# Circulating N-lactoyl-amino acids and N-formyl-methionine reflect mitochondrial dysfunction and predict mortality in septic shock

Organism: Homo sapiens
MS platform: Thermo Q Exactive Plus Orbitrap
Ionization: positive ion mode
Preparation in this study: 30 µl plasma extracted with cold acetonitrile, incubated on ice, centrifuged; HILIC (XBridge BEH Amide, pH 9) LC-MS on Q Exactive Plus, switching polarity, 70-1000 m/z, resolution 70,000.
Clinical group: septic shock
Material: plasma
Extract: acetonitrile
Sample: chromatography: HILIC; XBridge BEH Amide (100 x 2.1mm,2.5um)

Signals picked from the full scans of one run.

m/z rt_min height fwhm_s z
151.048 5.70 2.4e6 5 -
390.936 5.70 2.4e6 3 -
164.029 5.70 2.3e6 5 -
266.097 5.70 2.1e6 5 -
291.128 5.70 2.0e6 5 -
554.943 5.70 1.9e6 3 -
472.940 5.70 1.5e6 5 -
718.949 5.70 1.5e6 3 -
636.946 5.70 1.4e6 3 -
357.157 5.70 1.3e6 3 -
546.955 5.70 1.3e6 5 -
448.978 5.72 9.2e6 6 1
191.114 5.72 8.0e6 5 -
173.030 5.72 6.7e6 5 -
530.982 5.72 5.5e6 6 1
153.158 5.72 3.3e6 6 -
269.013 5.72 3.1e6 17 -
612.985 5.72 2.8e6 5 -
337.036 5.72 2.7e6 5 -
694.987 5.72 1.6e6 5 -
269.011 5.72 1.5e6 6 -
255.033 5.72 1.5e6 5 -
575.977 5.72 1.4e6 5 -
301.035 5.72 1.3e6 5 -
776.991 5.72 1.2e6 6 -
257.143 5.72 1.2e6 6 -
175.140 5.74 5.2e6 6 -
926.027 5.74 1.6e6 16 -
124.073 5.76 1.3e7 7 1
102.091 5.76 1.1e7 7 1
122.010 5.76 1.0e7 6 -
286.016 5.76 8.1e6 6 1
140.047 5.76 4.5e6 7 1
120.003 5.76 3.4e6 6 -
284.009 5.76 2.6e6 6 1
450.022 5.76 2.1e6 6 -
532.025 5.76 2.0e6 6 -
368.019 5.76 1.9e6 6 -
186.987 5.76 1.9e6 10 -
614.028 5.76 1.4e6 6 -
203.176 5.76 1.2e6 5 -
309.977 5.76 1.2e6 7 -
204.013 5.78 1.6e6 7 -
104.995 5.80 3.4e6 9 -
104.994 5.82 5.3e6 11 -
254.983 5.84 3.3e6 36 -
813.999 5.84 2.0e6 16 2
802.021 5.84 1.6e6 10 1
638.012 5.84 1.3e6 16 2
104.992 5.86 4.1e8 18 1
186.995 5.86 2.9e8 36 1
680.017 5.86 5.0e6 17 1
690.994 5.86 5.0e6 18 1
731.996 5.86 4.7e6 16 1
435.009 5.86 3.2e6 34 -
772.997 5.86 2.6e6 17 2
907.983 5.86 1.9e6 14 1
720.016 5.86 1.8e6 15 1
87.977 5.86 1.5e6 13 -
896.003 5.86 1.4e6 14 1
269.018 5.86 1.3e6 34 -
75.444 5.86 1.3e6 10 -
229.155 5.88 1.5e6 7 -
105.996 5.90 8.9e6 7 -
144.985 5.90 3.9e6 15 -
269.014 5.90 3.2e6 11 -
625.017 5.90 1.2e6 5 -
191.040 5.91 2.4e7 6 1
146.019 5.91 1.4e7 37 1
169.058 5.91 1.2e7 6 1
355.046 5.91 9.2e6 6 1
147.076 5.91 7.6e6 5 1
273.043 5.91 6.4e6 7 1
130.050 5.91 5.3e6 5 1
437.050 5.91 4.8e6 6 -
519.053 5.91 4.0e6 6 1
601.055 5.91 3.6e6 7 1
683.059 5.91 2.1e6 6 1
295.025 5.91 2.0e6 6 -
187.004 5.91 1.9e6 23 -
151.048 5.91 1.5e6 6 -
765.062 5.91 1.2e6 5 -
213.022 5.91 1.2e6 7 -
200.041 5.95 1.7e6 11 -
156.077 5.95 1.6e6 10 -
178.059 5.95 1.5e6 10 -
153.024 5.99 7.1e6 7 -
317.030 5.99 3.1e6 7 -
150.014 5.99 2.2e6 8 -
235.027 5.99 1.5e6 7 -
109.060 5.99 1.2e6 8 -
104.107 6.01 4.8e6 5 -
280.092 6.01 2.8e6 6 -
177.025 6.01 1.3e6 7 -
362.095 6.01 1.3e6 6 -
146.118 6.03 1.9e6 6 -
128.954 6.07 1.3e8 38 -
250.949 6.07 1.2e7 29 -
105.996 6.07 8.8e6 11 -
104.989 6.07 2.4e6 25 -
376.942 6.07 2.0e6 29 -
106.997 6.07 2.0e6 37 -
685.934 6.07 1.7e6 23 -
603.931 6.07 1.5e6 24 1
521.928 6.07 1.4e6 23 -
332.952 6.09 5.5e6 29 1
220.067 6.11 2.0e6 6 -
198.085 6.11 1.7e6 6 -
144.985 6.12 4.7e6 14 -
160.133 6.12 4.0e6 6 1
767.938 6.12 1.8e6 25 1
129.957 6.12 1.5e6 38 -
550.949 6.18 3.8e6 28 1
472.997 6.18 2.7e6 29 -
755.957 6.18 2.4e6 28 1
578.961 6.18 2.1e6 28 -
703.476 6.18 1.6e6 14 -
919.963 6.18 1.2e6 28 -
144.985 6.20 3.8e6 5 -
485.987 6.20 3.7e6 9 -
890.942 6.20 2.3e6 26 1
186.988 6.20 2.2e6 16 -
580.472 6.20 2.2e6 10 2
540.948 6.20 2.0e6 29 -
802.019 6.20 1.6e6 7 -
849.940 6.20 1.5e6 18 -
732.498 6.20 1.4e6 9 -
855.000 6.20 1.4e6 8 2
972.945 6.20 1.2e6 22 -
551.451 6.20 1.2e6 22 -
268.999 6.22 5.3e8 36 1
104.992 6.22 3.9e8 20 1
351.001 6.22 1.6e8 36 1
433.005 6.22 1.3e8 34 1
515.008 6.22 8.5e7 11 1
292.960 6.22 6.0e7 34 1
597.011 6.22 4.9e7 10 1
374.963 6.22 3.5e7 34 1
538.969 6.22 3.4e7 31 1
679.014 6.22 2.9e7 10 -
456.966 6.22 2.7e7 34 1
620.972 6.22 2.3e7 34 1
761.017 6.22 1.8e7 10 1
702.975 6.22 1.7e7 34 1
784.978 6.22 1.2e7 11 1
526.988 6.22 1.2e7 10 1
567.990 6.22 1.2e7 8 1
843.020 6.22 1.1e7 8 1
608.991 6.22 7.6e6 8 2
866.981 6.22 7.5e6 10 1
497.967 6.22 7.3e6 28 1
579.970 6.22 6.8e6 29 1
649.992 6.22 5.8e6 9 -
925.023 6.22 5.5e6 8 1
661.973 6.22 5.2e6 30 1
562.930 6.22 4.7e6 25 1
726.936 6.22 4.3e6 28 1
690.994 6.22 4.2e6 9 2
731.996 6.22 4.0e6 8 1
948.984 6.22 3.9e6 10 1
516.987 6.22 3.9e6 34 1
743.976 6.22 3.6e6 10 1
568.491 6.22 3.4e6 9 -
632.952 6.22 3.1e6 28 -
591.951 6.22 3.1e6 28 1
527.490 6.22 3.0e6 10 2
714.955 6.22 3.0e6 30 1
772.997 6.22 2.7e6 7 1
825.980 6.22 2.6e6 10 1
390.994 6.22 2.4e6 31 1
189.000 6.22 2.3e6 36 -
813.999 6.22 2.2e6 8 -
539.470 6.22 2.1e6 17 -
650.494 6.22 2.0e6 7 -
796.959 6.22 2.0e6 23 1
662.475 6.22 1.7e6 10 -
837.960 6.22 1.6e6 28 2
907.983 6.22 1.5e6 9 2
720.015 6.22 1.5e6 8 2
498.469 6.22 1.4e6 29 2
270.977 6.22 1.4e6 37 -
960.965 6.22 1.4e6 9 -
878.962 6.22 1.3e6 29 -
896.003 6.22 1.3e6 7 -
75.444 6.22 1.3e6 8 -
773.499 6.22 1.3e6 7 -
744.478 6.22 1.2e6 30 -
704.953 6.22 1.2e6 17 -
638.012 6.22 1.2e6 8 -
226.988 6.24 6.1e7 37 1
644.933 6.24 5.0e6 28 -
808.939 6.24 3.6e6 28 -
509.948 6.24 3.4e6 28 1
496.958 6.24 3.4e6 29 -
673.954 6.24 3.3e6 28 -
414.955 6.24 2.7e6 30 -
468.946 6.24 2.3e6 20 -
187.004 6.24 2.1e6 15 -
622.951 6.24 2.1e6 26 1
458.945 6.24 2.0e6 29 -
621.474 6.24 1.7e6 29 -
480.927 6.26 4.6e6 25 -
398.924 6.26 3.0e6 29 -
104.997 6.26 2.2e6 11 -
234.918 6.28 4.4e6 6 -
316.921 6.28 4.1e6 24 -
210.957 6.28 3.7e6 25 -
168.946 6.30 3.2e6 5 -
274.910 6.30 1.9e6 5 -
160.133 6.30 1.5e6 6 -
178.059 6.32 7.1e6 13 -
203.053 6.32 6.8e6 5 1
365.105 6.32 6.1e6 5 1
421.005 6.32 2.4e6 6 1
198.085 6.32 2.4e6 7 1
264.119 6.32 1.2e6 8 1
463.016 6.32 1.2e6 5 1
315.068 6.34 1.1e8 6 1
337.049 6.34 5.7e7 6 1
359.031 6.34 2.6e7 5 1
381.013 6.34 8.5e6 5 1
170.092 6.34 5.6e6 19 1
651.109 6.34 3.6e6 5 1
629.127 6.34 3.1e6 4 1
293.098 6.34 2.3e6 6 1
673.091 6.34 2.2e6 5 1
169.058 6.34 2.1e6 8 -
695.073 6.34 1.5e6 5 1
443.014 6.34 1.4e6 6 1
464.996 6.34 1.3e6 6 1
104.992 6.36 5.1e7 8 -
377.146 6.37 1.2e7 5 1
376.142 6.37 1.5e6 5 -
156.077 6.39 2.5e7 16 1
110.071 6.39 3.7e6 16 1
157.080 6.39 1.7e6 16 1
372.190 6.48 1.6e6 11 -
393.120 6.50 1.7e6 12 -
298.053 6.54 1.4e6 6 1
293.098 6.56 9.4e7 4 1
315.080 6.56 2.1e7 5 1
235.093 6.56 2.0e7 5 1
147.077 6.56 4.1e6 6 1
142.939 6.56 3.6e6 6 -
249.108 6.56 3.0e6 5 1
130.050 6.56 2.7e6 6 1
262.888 6.56 2.0e6 5 -
164.921 6.56 1.9e6 9 -
160.060 6.56 1.7e6 4 -
276.119 6.56 1.6e6 6 1
118.086 6.56 1.5e6 21 -
229.119 6.58 1.0e7 6 1
180.088 6.62 1.3e6 6 -
178.059 6.62 1.3e6 5 -
351.159 6.66 2.6e6 5 -
315.080 6.68 2.2e8 22 1
235.092 6.68 1.1e7 9 1
187.071 6.68 3.7e6 6 -
159.076 6.68 1.3e6 6 -
189.087 6.70 1.2e7 7 1
247.092 6.70 7.5e6 8 1
102.055 6.70 3.5e6 5 -
915.226 6.70 2.1e6 5 1
351.150 6.70 1.4e6 7 -
293.098 6.72 1.4e9 7 1
623.135 6.72 2.9e7 6 1
160.060 6.72 2.7e7 7 1
132.066 6.72 9.6e6 7 1
953.173 6.72 2.0e6 6 1
114.055 6.72 1.4e6 7 -
88.039 6.72 1.2e6 5 -
331.045 6.74 2.6e8 7 1
661.082 6.74 2.7e7 5 1
372.071 6.74 1.5e7 7 1
496.063 6.74 9.1e6 5 2
391.066 6.74 5.4e6 7 1
335.038 6.74 5.2e6 7 1
186.539 6.74 2.4e6 6 -
665.076 6.74 1.3e6 5 -
371.075 6.74 1.2e6 7 -
353.027 6.76 5.5e6 8 1
315.099 6.85 1.6e6 19 -
331.053 6.89 6.7e6 13 1
346.010 6.89 2.9e6 27 1
147.077 7.07 1.6e6 37 1
156.077 7.09 8.2e6 12 1
110.071 7.09 1.2e6 42 1
241.031 7.15 2.2e6 19 1
156.077 7.26 6.7e6 39 -
170.093 7.28 1.7e6 13 -
128.954 7.37 1.4e6 62 -
203.151 7.54 1.9e7 13 1
117.102 7.76 1.3e6 9 1
204.134 7.95 2.0e6 9 1
189.135 7.98 1.8e6 13 1
175.119 8.10 7.8e7 20 1
161.129 8.18 1.0e7 6 1
115.087 8.18 1.7e6 41 1
118.086 8.18 1.6e6 469 -
169.095 8.18 1.3e6 6 1
84.081 8.20 2.1e6 19 1
147.113 8.23 1.6e7 19 1
189.160 8.23 1.1e7 11 1
130.086 8.23 7.7e6 19 1
133.097 8.29 7.2e6 41 1
116.071 8.29 6.8e6 41 1
335.653 8.29 5.8e6 28 1
336.154 8.37 2.3e6 28 -
175.144 8.58 4.7e6 8 1
367.991 9.13 1.2e6 77 -
315.080 9.15 2.1e7 79 1
346.009 9.15 5.1e6 64 1
293.098 9.15 4.8e6 53 -
235.093 9.15 1.3e6 79 1
208.991 14.07 1.2e6 76 -
239.002 14.11 1.8e6 94 1
276.196 14.26 1.4e6 6 1
256.300 14.74 3.1e6 10 1
130.159 15.08 3.1e6 7 1
